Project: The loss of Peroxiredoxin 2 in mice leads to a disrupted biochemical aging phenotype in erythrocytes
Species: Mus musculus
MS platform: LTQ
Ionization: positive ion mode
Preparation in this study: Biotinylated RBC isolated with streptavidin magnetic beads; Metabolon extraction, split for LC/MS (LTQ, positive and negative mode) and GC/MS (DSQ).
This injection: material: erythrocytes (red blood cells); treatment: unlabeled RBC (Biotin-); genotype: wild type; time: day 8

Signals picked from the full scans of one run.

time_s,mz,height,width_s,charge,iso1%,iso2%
341,860.2,2.5e4,6,-,-,-
341,479.0,2.3e4,2,-,-,-
341,188.1,2.2e4,21,-,-,-
341,739.5,2.1e4,5,-,-,-
341,155.1,2.0e4,13,-,-,-
341,190.1,1.8e4,4,-,-,-
341,220.1,1.7e4,25,-,-,-
341,127.2,1.4e4,3,-,-,-
341,252.1,1.4e4,6,-,-,-
341,237.2,1.2e4,6,-,-,-
341,687.1,1.2e4,4,-,-,-
341,189.2,1.2e4,5,-,-,-
341,537.2,1.1e4,9,-,-,-
341,282.3,6.5e4,2,-,-,-
341,372.1,3.3e4,6,-,-,-
341,722.0,3.2e4,3,-,-,-
341,675.9,3.0e4,4,-,-,-
341,558.2,2.9e4,2,1,49,-
341,436.5,2.9e4,4,-,-,-
341,304.3,2.8e4,3,-,-,-
341,844.5,2.7e4,8,-,-,-
341,662.8,2.5e4,2,-,-,-
341,843.4,2.1e4,8,-,-,-
341,231.1,1.5e4,18,-,-,-
341,587.4,1.5e4,5,-,-,-
341,688.1,1.4e4,5,-,-,-
341,299.2,3.7e4,16,-,-,-
341,465.1,3.4e4,5,-,-,-
341,422.2,3.4e4,3,-,-,-
341,348.2,3.1e4,6,-,-,-
341,490.2,3.1e4,3,-,-,-
341,903.5,2.7e4,7,-,-,-
341,174.2,2.7e4,4,-,-,-
341,646.5,1.9e4,3,-,-,-
341,253.2,1.8e4,14,-,-,-
341,560.2,1.8e4,2,-,-,-
341,235.2,1.8e4,4,-,-,-
341,667.0,1.8e4,3,-,-,-
341,650.1,1.7e4,6,-,-,-
341,701.3,1.5e4,4,-,-,-
341,902.4,1.5e4,3,-,-,-
341,265.3,1.3e4,5,-,-,-
341,291.3,9.7e3,3,-,-,-
342,464.1,5.9e4,4,-,-,-
342,766.5,4.2e4,4,1,72,-
342,786.4,3.3e4,8,-,-,-
342,847.7,3.3e4,2,-,-,-
342,676.6,3.0e4,2,-,-,-
342,699.4,2.2e4,2,-,-,-
342,704.4,1.9e4,3,-,-,-
342,666.2,1.8e4,9,-,-,-
342,340.3,1.8e4,3,-,-,-
342,719.9,1.7e4,4,-,-,-
342,892.8,1.5e4,4,-,-,-
342,818.4,1.4e4,4,-,-,-
342,608.4,1.4e4,8,-,-,-
342,619.4,1.0e4,8,-,-,-
342,508.2,6.5e4,3,1,35,-
342,671.7,2.1e4,4,-,-,-
342,769.2,2.0e4,3,-,-,-
342,865.5,1.4e4,6,-,-,-
343,924.7,3.0e4,2,-,-,-
343,511.4,2.5e4,3,-,-,-
343,341.3,2.5e4,5,-,-,-
343,881.5,2.4e4,4,-,-,-
343,926.7,1.7e4,3,-,-,-
343,520.4,1.6e4,4,-,-,-
343,481.4,1.5e4,3,-,-,-
343,540.0,1.4e4,4,-,-,-
343,798.1,1.3e4,3,-,-,-
343,760.4,1.3e4,5,-,-,-
343,512.0,7.3e4,2,1,54,-
343,492.2,5.8e4,2,1,29,-
343,215.1,2.4e4,6,-,-,-
343,629.4,2.3e4,3,-,-,-
343,857.4,2.3e4,5,-,-,-
343,358.2,2.2e4,5,-,-,-
343,623.6,1.9e4,8,-,-,-
343,716.4,1.8e4,3,-,-,-
343,879.4,1.2e4,3,-,-,-
343,383.4,4.8e4,6,-,-,-
343,374.2,2.8e4,6,-,-,-
343,672.4,2.4e4,6,-,-,-
343,857.7,2.1e4,6,-,-,-
343,703.4,2.0e4,4,-,-,-
343,267.2,1.7e4,16,-,-,-
343,717.7,1.7e4,7,-,-,-
343,162.1,1.6e4,5,-,-,-
343,242.2,1.5e4,6,-,-,-
343,636.2,1.4e4,3,-,-,-
343,750.3,1.4e4,4,-,-,-
343,730.3,1.0e4,2,-,-,-
344,310.4,4.5e4,2,-,-,-
344,178.2,2.9e4,11,-,-,-
344,584.4,2.5e4,3,-,-,-
344,335.3,1.8e4,15,-,-,-
344,226.3,1.5e4,6,-,-,-
344,521.3,1.5e4,3,-,-,-
344,607.1,1.5e4,4,-,-,-
344,143.1,1.3e4,4,-,-,-
344,832.5,4.9e4,4,-,-,-
344,504.2,4.2e4,2,-,-,-
344,540.3,3.9e4,2,-,-,-
344,816.5,3.4e4,7,-,-,-
344,663.4,2.5e4,12,-,-,-
344,233.3,2.0e4,8,-,-,-
344,314.3,1.9e4,13,-,-,-
344,662.4,1.5e4,2,-,-,-
344,691.5,1.5e4,3,-,-,-
344,241.2,1.5e4,11,-,-,-
344,707.4,1.2e4,5,-,-,-
345,390.3,4.0e4,12,-,-,-
345,589.9,3.7e4,2,-,-,-
345,398.2,3.0e4,4,-,-,-
345,545.6,2.6e4,4,-,-,-
345,553.5,2.5e4,2,-,-,-
345,805.6,2.0e4,6,-,-,-
345,216.1,2.0e4,8,-,-,-
345,572.2,1.7e4,8,-,-,-
345,799.4,1.6e4,6,-,-,-
345,519.5,1.5e4,8,-,-,-
345,428.2,1.4e4,11,-,-,-
345,616.4,1.2e4,7,-,-,-
345,605.3,9.9e3,2,-,-,-
345,795.6,5.9e4,3,1,50,23
345,501.5,4.7e4,8,-,-,-
345,496.3,4.6e4,4,-,-,-
345,901.5,2.0e4,5,-,-,-
345,179.2,1.9e4,18,-,-,-
345,614.2,1.7e4,3,-,-,-
345,448.2,1.4e4,8,-,-,-
345,721.5,1.4e4,6,-,-,-
345,536.0,1.2e4,5,-,-,-
345,101.2,7.8e4,45,-,-,-
345,436.0,5.4e4,4,1,28,-
345,452.2,3.6e4,2,-,-,-
345,421.3,3.5e4,4,-,-,-
345,251.2,2.5e4,10,-,-,-
345,780.6,2.5e4,3,-,-,-
345,232.1,2.5e4,15,-,-,-
345,664.3,2.1e4,6,-,-,-
345,250.2,1.9e4,4,-,-,-
345,535.2,1.8e4,2,-,-,-
345,352.3,1.7e4,2,-,-,-
345,728.7,1.6e4,2,-,-,-
345,910.2,1.5e4,5,-,-,-
345,659.6,1.4e4,5,-,-,-
345,884.9,1.4e4,4,-,-,-
345,517.1,1.4e4,5,-,-,-
345,674.2,1.3e4,5,-,-,-
345,615.4,1.1e4,4,-,-,-
346,168.1,5.4e4,20,-,-,-
346,408.3,5.2e4,3,-,-,-
346,409.3,3.8e4,2,-,-,-
346,402.4,3.8e4,4,-,-,-
346,210.2,3.6e4,20,-,-,-
346,863.0,2.0e4,4,-,-,-
346,533.3,1.9e4,13,-,-,-
346,899.7,1.5e4,2,-,-,-
346,618.3,1.0e4,4,-,-,-
346,667.4,9.4e3,6,-,-,-
346,344.0,7.7e4,4,-,-,-
346,423.2,4.0e4,3,1,36,-
346,845.1,3.6e4,3,-,-,-
346,365.3,3.5e4,3,-,-,-
346,336.4,3.0e4,4,-,-,-
346,858.9,2.8e4,3,-,-,-
346,637.9,1.8e4,2,-,-,-
346,455.5,1.6e4,3,-,-,-
346,524.1,1.6e4,4,-,-,-
346,158.2,1.6e4,15,-,-,-
346,606.2,1.4e4,4,-,-,-
346,577.3,1.4e4,7,-,-,-
346,670.4,1.2e4,3,-,-,-
346,625.8,1.2e4,3,-,-,-
346,132.2,1.1e4,4,-,-,-
346,593.5,1.0e4,4,-,-,-
346,145.2,9.8e3,4,-,-,-
347,840.4,7.8e4,3,1,55,-
347,445.3,6.6e4,3,1,36,-
347,364.2,4.3e4,2,-,-,-
347,842.4,3.8e4,4,1,53,-
347,320.2,3.6e4,2,-,-,-
347,159.2,3.0e4,15,-,-,-
347,816.6,3.0e4,6,-,-,-
347,649.5,2.7e4,10,1,55,-
347,861.4,2.6e4,2,-,-,-
347,678.3,2.6e4,6,-,-,-
347,856.8,2.5e4,4,-,-,-
347,732.3,2.3e4,3,-,-,-
347,679.4,2.0e4,4,-,-,-
347,568.4,1.9e4,4,-,-,-
347,630.4,1.7e4,8,-,-,-
347,775.8,1.6e4,3,-,-,-
347,191.2,1.4e4,9,-,-,-
347,733.6,1.3e4,4,-,-,-
347,742.4,1.2e4,2,-,-,-
347,636.6,1.2e4,3,-,-,-
347,343.3,3.6e4,8,-,-,-
347,481.4,2.6e4,4,-,-,-
347,903.2,2.1e4,5,-,-,-
347,227.2,1.8e4,15,-,-,-
347,620.3,8.9e3,6,-,-,-
347,180.2,7.4e4,16,-,-,-
347,345.1,3.7e4,6,-,-,-
347,566.4,2.5e4,8,-,-,-
347,792.2,2.2e4,2,-,-,-
347,791.4,2.1e4,8,-,-,-
347,333.3,1.9e4,7,-,-,-
347,127.2,1.8e4,8,-,-,-
347,622.1,1.5e4,4,-,-,-
347,495.4,1.4e4,3,-,-,-
347,708.3,1.4e4,6,-,-,-
348,435.2,6.1e4,5,-,-,-
348,585.0,4.7e4,3,-,-,-
348,467.2,4.1e4,4,-,-,-
348,831.4,2.9e4,10,-,-,-
348,239.2,2.8e4,10,-,-,-
348,177.0,2.3e4,15,-,-,-
348,862.2,1.5e4,2,-,-,-
348,460.3,1.5e4,2,-,-,-
348,818.4,1.5e4,4,-,-,-
348,260.2,1.5e4,17,-,-,-
348,473.4,1.4e4,4,-,-,-
348,585.3,3.9e4,5,-,-,-
348,337.3,3.4e4,11,-,-,-
348,859.6,3.3e4,5,-,-,-
348,954.5,2.2e4,3,1,73,-
348,409.7,2.1e4,3,-,-,-
348,507.2,2.0e4,5,-,-,-
348,635.5,1.9e4,9,-,-,-
348,505.3,1.9e4,5,-,-,-
348,176.1,1.9e4,10,-,-,-
348,726.3,1.7e4,11,-,-,-
348,628.1,1.5e4,4,-,-,-
348,951.0,1.4e4,2,-,-,-
348,530.0,2.8e4,2,-,-,-
348,463.4,2.5e4,6,-,-,-
348,512.2,2.2e4,4,-,-,-
348,502.6,1.5e4,5,-,-,-
348,609.7,1.4e4,5,-,-,-
348,543.3,9.6e3,4,-,-,-
349,362.2,5.5e4,6,-,-,-
349,203.1,4.0e4,22,-,-,-
349,532.0,3.1e4,2,-,-,-
349,671.5,2.3e4,5,-,-,-
349,500.5,1.8e4,2,-,-,-
349,721.1,1.6e4,5,-,-,-
349,250.1,1.5e4,10,-,-,-
349,242.2,1.3e4,11,-,-,-
349,597.5,1.2e4,4,-,-,-
349,456.2,5.7e4,3,-,-,-
349,853.5,5.3e4,8,-,-,-
349,802.5,5.2e4,10,1,47,-
349,278.3,3.9e4,5,-,-,-
349,532.3,3.5e4,4,-,-,-
349,679.9,1.6e4,4,-,-,-
349,682.6,1.5e4,3,-,-,-
349,786.4,1.3e4,3,-,-,-
349,653.5,1.2e4,3,-,-,-
349,430.3,1.2e4,4,-,-,-
349,613.0,1.1e4,2,-,-,-
349,980.2,8.5e3,4,-,-,-
350,897.4,4.7e4,2,-,-,-
350,838.4,4.0e4,4,-,-,-
350,604.7,3.4e4,3,-,-,-
350,501.9,3.2e4,3,-,-,-
350,784.4,2.6e4,3,-,-,-
350,888.4,2.5e4,3,-,-,-
350,309.3,2.2e4,8,-,-,-
350,412.5,2.2e4,5,-,-,-
350,690.1,2.0e4,5,-,-,-
350,871.7,1.9e4,4,-,-,-
350,514.3,1.6e4,15,-,-,-
350,506.5,1.5e4,4,-,-,-
350,564.4,1.5e4,5,-,-,-
350,880.7,1.3e4,5,-,-,-
350,647.4,1.2e4,3,-,-,-
350,132.2,1.2e4,3,-,-,-
350,369.4,7.4e4,3,-,-,-
350,610.0,3.1e4,4,-,-,-
350,856.4,2.5e4,5,-,-,-
350,792.7,1.8e4,6,-,-,-
350,501.2,1.8e4,3,-,-,-
350,720.4,1.7e4,8,-,-,-
350,651.4,1.7e4,4,-,-,-
350,764.6,1.7e4,3,-,-,-
350,689.3,1.6e4,2,-,-,-
350,590.3,1.4e4,2,-,-,-
350,555.3,1.2e4,6,-,-,-
350,546.4,1.0e4,5,-,-,-
350,718.6,1.0e4,4,-,-,-
350,711.6,9.4e3,3,-,-,-
351,196.1,3.7e4,16,-,-,-
351,606.3,3.4e4,2,-,-,-
351,479.9,3.3e4,4,-,-,-
351,208.2,3.3e4,10,-,-,-
351,352.4,3.0e4,4,-,-,-
351,642.4,2.5e4,3,1,57,-
351,508.3,1.9e4,4,-,-,-
351,163.1,1.9e4,14,-,-,-
351,904.6,1.9e4,4,-,-,-
351,236.1,1.6e4,14,-,-,-
351,694.6,9.0e3,4,-,-,-
351,173.1,6.4e4,15,-,-,-
351,672.2,4.8e4,5,1,56,-
351,357.2,4.5e4,3,-,-,-
351,798.4,3.0e4,2,1,78,-
351,479.0,3.0e4,4,-,-,-
351,650.0,2.4e4,5,-,-,-
351,449.3,2.3e4,5,-,-,-
351,646.3,2.3e4,4,-,-,-
351,858.0,2.3e4,3,-,-,-
351,447.3,2.2e4,13,-,-,-
351,230.2,2.1e4,5,-,-,-
351,598.4,1.8e4,2,-,-,-
351,243.2,1.8e4,10,-,-,-
351,561.5,1.7e4,8,-,-,-
351,846.3,1.6e4,8,-,-,-
351,118.2,1.6e4,3,-,-,-
351,319.1,1.3e4,3,-,-,-
351,238.2,9.5e3,5,-,-,-
351,478.0,5.5e4,12,-,-,-
351,898.5,5.3e4,4,1,67,-
351,854.4,4.6e4,5,1,60,-
351,882.6,3.9e4,5,-,-,-
351,306.4,3.9e4,2,-,-,-
351,373.2,3.8e4,3,-,-,-
351,379.4,3.6e4,3,-,-,-
351,224.1,3.3e4,26,-,-,-
351,822.7,2.7e4,4,-,-,-
351,554.4,2.5e4,2,-,-,-
351,650.4,2.4e4,5,-,-,-
351,645.5,2.4e4,4,-,-,-
351,389.3,2.3e4,15,-,-,-
351,270.2,2.2e4,13,-,-,-
351,365.6,2.2e4,4,-,-,-
351,864.4,2.2e4,5,-,-,-
351,222.1,2.2e4,9,-,-,-
351,218.1,2.1e4,21,-,-,-
351,276.2,1.9e4,5,-,-,-
351,759.6,1.8e4,4,-,-,-
351,305.3,1.7e4,5,-,-,-
351,193.1,1.7e4,15,-,-,-
351,886.8,1.7e4,6,-,-,-
351,293.3,1.6e4,13,-,-,-
351,511.2,1.6e4,7,-,-,-
351,702.7,1.5e4,2,-,-,-
351,612.2,1.1e4,6,-,-,-
352,876.5,6.9e4,6,1,63,-
352,872.4,5.1e4,2,1,73,-
352,874.5,4.6e4,5,-,-,-
352,837.6,4.4e4,8,-,-,-
352,624.3,3.8e4,5,1,64,-
352,358.2,2.6e4,7,-,-,-
352,904.2,2.5e4,5,-,-,-
352,667.2,2.2e4,2,-,-,-
352,317.2,2.0e4,9,-,-,-
352,754.5,1.9e4,5,1,63,-
352,928.6,1.8e4,6,-,-,-
352,780.4,1.8e4,3,-,-,-
352,216.2,1.8e4,8,-,-,-
352,517.3,1.6e4,4,-,-,-
352,340.3,1.5e4,2,-,-,-
352,655.7,1.4e4,2,-,-,-
352,265.3,1.4e4,13,-,-,-
352,277.3,1.0e4,6,-,-,-
352,205.1,6.6e4,30,-,-,-
352,579.5,5.9e4,2,-,-,-
352,601.4,5.2e4,2,1,29,-
352,377.3,3.6e4,4,-,-,-
352,459.3,2.9e4,3,-,-,-
352,194.3,2.4e4,6,-,-,-
352,515.5,2.1e4,4,-,-,-
352,605.3,2.1e4,5,-,-,-
352,867.5,1.9e4,6,-,-,-
352,765.3,1.9e4,10,-,-,-
352,652.3,1.7e4,7,-,-,-
352,460.3,1.5e4,2,-,-,-
352,571.5,1.2e4,3,-,-,-
352,261.3,1.2e4,10,-,-,-
353,114.2,3.8e4,15,-,-,-
353,820.5,2.0e4,9,-,-,-
353,259.2,1.6e4,10,-,-,-
353,679.3,1.6e4,7,-,-,-
353,515.9,1.6e4,4,-,-,-
353,249.2,1.5e4,8,-,-,-
353,219.1,1.3e4,10,-,-,-
353,237.2,1.3e4,3,-,-,-
353,559.8,1.3e4,2,-,-,-
353,457.3,1.2e4,5,-,-,-
353,128.2,7.8e3,3,-,-,-
353,557.5,6.1e4,2,1,22,-
353,510.2,5.2e4,3,-,-,-
353,535.7,3.5e4,3,-,-,-
353,466.2,2.8e4,2,-,-,-
353,911.5,2.3e4,5,-,-,-
353,613.8,2.1e4,9,-,-,-
353,909.6,1.8e4,5,-,-,-
353,721.8,1.8e4,7,-,-,-
